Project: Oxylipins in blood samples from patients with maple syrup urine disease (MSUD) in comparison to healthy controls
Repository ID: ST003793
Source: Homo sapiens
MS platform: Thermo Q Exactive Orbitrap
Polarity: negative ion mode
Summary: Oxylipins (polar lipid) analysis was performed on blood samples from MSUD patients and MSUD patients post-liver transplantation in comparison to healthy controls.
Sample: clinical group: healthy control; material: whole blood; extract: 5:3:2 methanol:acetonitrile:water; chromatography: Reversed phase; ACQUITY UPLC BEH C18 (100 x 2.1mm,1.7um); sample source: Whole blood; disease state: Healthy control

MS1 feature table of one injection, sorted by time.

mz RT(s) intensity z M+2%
257.176 248 1.8e5 - -
325.239 248 1.3e5 1 -
576.376 248 1.2e5 1 -
604.308 248 1.0e5 1 -
422.328 248 8.4e4 - -
598.290 248 7.9e4 1 -
526.292 248 5.7e4 - -
582.314 248 4.4e4 - -
435.312 248 1.9e5 1 -
497.289 248 1.6e5 1 -
537.344 248 7.8e4 - -
301.158 248 7.7e4 - -
480.324 248 6.9e4 - -
417.265 248 6.0e4 - -
321.207 248 5.6e4 - -
345.132 248 5.3e4 - -
527.339 248 4.6e4 - -
393.265 248 4.6e4 - -
283.138 249 1.2e5 - -
374.328 249 1.0e5 - -
487.328 249 2.5e5 1 -
449.291 249 5.8e4 - -
506.990 250 2.3e5 1 -
442.994 250 1.3e5 - -
297.207 250 1.2e5 1 -
392.977 250 1.0e5 - -
347.260 250 5.1e4 - -
529.354 250 7.2e4 - -
535.310 250 5.6e4 - -
265.181 250 4.5e4 - -
431.317 250 2.6e5 1 -
432.180 250 9.0e4 - -
313.181 250 7.0e4 - -
448.174 250 6.9e4 - -
183.175 250 6.9e4 - -
299.187 250 5.3e4 - -
444.214 252 4.2e5 1 -
356.263 252 8.9e4 1 -
512.201 252 7.7e4 - -
461.328 252 5.4e4 - -
473.291 252 4.3e4 - -
341.234 252 6.1e4 - -
293.176 253 7.7e4 - -
317.212 253 6.8e4 - -
383.242 253 4.3e4 - -
183.138 254 4.8e5 1 -
529.206 254 1.1e5 1 -
243.197 254 7.8e4 - -
343.228 254 4.3e4 - -
241.181 254 2.5e5 1 -
494.348 254 1.0e5 1 -
305.249 254 7.4e4 - -
319.228 254 6.6e4 - -
405.265 254 6.3e4 - -
586.316 255 3.6e5 1 6
239.165 255 6.9e4 - -
597.022 255 6.5e4 - -
654.303 255 4.4e4 - -
335.223 255 7.5e4 1 -
392.148 255 7.3e4 - -
408.143 255 4.8e4 - -
239.126 256 1.4e5 - -
279.181 256 8.3e4 - -
301.097 256 5.9e4 - -
560.342 256 5.6e4 - -
482.326 256 5.0e4 1 -
285.120 256 4.6e4 - -
479.284 256 3.4e5 1 -
299.223 256 2.1e5 1 -
333.205 256 2.1e5 1 -
323.223 257 2.0e5 1 -
580.287 257 8.3e4 - -
431.140 257 5.4e4 - -
307.159 257 5.0e5 1 -
512.321 257 4.5e5 1 -
263.127 257 1.4e5 - -
552.376 257 1.1e5 1 -
398.328 257 7.8e4 - -
434.305 257 7.1e4 - -
574.292 257 5.3e4 - -
400.344 257 1.3e5 1 -
301.239 257 1.2e5 - -
580.309 257 8.9e4 1 -
415.318 258 2.1e5 1 -
558.314 258 4.9e4 - -
293.213 258 4.3e5 1 -
364.226 259 3.1e5 - -
229.181 259 9.8e4 1 -
531.369 259 7.8e4 1 -
351.164 259 4.6e4 - -
654.303 259 2.7e5 1 -
255.088 259 1.6e5 2 -
451.307 259 1.3e5 1 -
309.153 259 1.1e5 - -
576.287 259 1.1e5 1 39
352.117 259 9.2e4 - -
526.294 259 7.7e4 1 -
368.112 259 4.8e4 - -
422.191 259 5.5e4 - -
722.291 259 5.0e4 - -
310.211 259 4.2e4 - -
518.370 260 4.8e5 1 -
475.305 260 1.4e5 1 -
317.212 260 5.6e4 - -
333.136 260 3.5e5 1 -
407.244 260 1.1e5 1 -
744.333 260 8.8e4 1 -
291.160 260 7.5e4 - -
401.123 260 5.4e4 - -
319.228 260 1.6e5 1 -
316.948 260 7.4e4 - -
552.286 260 6.1e4 - -
502.294 260 4.9e4 - -
630.303 261 1.2e5 1 -
309.168 261 9.5e4 - -
363.216 261 8.5e4 - -
295.123 261 4.7e4 - -
690.499 261 4.3e4 - -
144.102 261 3.2e5 - -
327.254 261 2.7e5 1 -
578.391 261 2.7e5 1 -
426.359 261 2.3e5 1 -
188.092 261 2.1e5 - -
365.141 261 2.0e5 1 -
606.324 261 1.9e5 1 -
460.320 261 1.8e5 - -
424.344 261 1.6e5 1 -
600.307 261 1.0e5 1 -
584.329 261 9.8e4 1 -
528.308 261 8.6e4 - -
183.012 261 7.2e4 - -
674.312 261 5.4e4 - -
462.316 261 4.9e4 - -
345.244 261 4.5e4 - -
652.316 261 4.3e4 - -
668.295 261 4.2e4 - -
270.208 261 7.4e4 - -
263.202 261 6.9e4 - -
270.216 261 5.4e4 - -
221.154 262 4.3e5 1 -
365.231 262 9.5e4 - -
452.278 262 3.0e5 1 -
149.008 262 1.0e5 - -
407.281 262 7.1e4 - -
285.244 262 5.0e4 - -
503.337 262 4.4e4 - -
165.040 263 4.8e5 - -
502.271 263 2.5e5 1 30
481.354 263 2.4e5 1 -
648.275 263 1.1e5 1 -
566.250 263 9.3e4 1 -
642.258 263 6.1e4 - -
626.280 263 5.3e4 - -
570.258 263 4.8e4 - -
166.039 263 4.5e4 - -
584.230 263 4.5e4 - -
539.319 263 2.3e5 1 -
343.228 263 1.3e5 1 -
564.265 263 5.5e4 - -
528.287 263 4.2e4 - -
409.296 263 4.2e4 - -
237.149 263 1.1e5 - -
312.086 263 7.5e4 - -
517.242 264 9.0e4 1 -
321.174 264 8.1e4 - -
474.263 264 4.1e5 1 -
250.145 264 2.9e5 1 -
373.046 264 1.6e5 1 -
475.305 264 1.1e5 1 -
542.252 264 7.4e4 - -
311.259 264 6.8e4 - -
543.391 264 6.3e4 - -
248.960 265 1.5e5 - -
337.239 265 1.5e5 - -
233.155 265 7.1e4 - -
315.164 265 6.1e4 - -
521.349 266 4.5e4 - -
424.248 267 2.0e5 1 -
680.319 267 1.1e5 1 -
496.365 267 1.1e5 1 -
307.265 267 7.2e4 - -
267.197 267 3.1e5 1 -
387.216 267 2.0e5 1 -
476.979 267 2.0e5 1 -
392.977 267 1.2e5 - -
400.250 267 6.6e4 - -
456.973 267 6.2e4 - -
483.370 267 5.5e4 - -
652.296 268 4.5e4 1 -
563.016 268 4.5e4 - -
528.287 269 2.3e5 1 31
478.294 269 2.3e5 1 -
674.290 269 1.2e5 1 -
433.296 269 8.8e4 - -
345.244 269 8.4e4 - -
590.281 269 5.8e4 - -
596.274 269 5.3e4 - -
668.273 269 5.2e4 - -
305.197 269 4.8e4 - -
368.148 269 9.9e4 - -
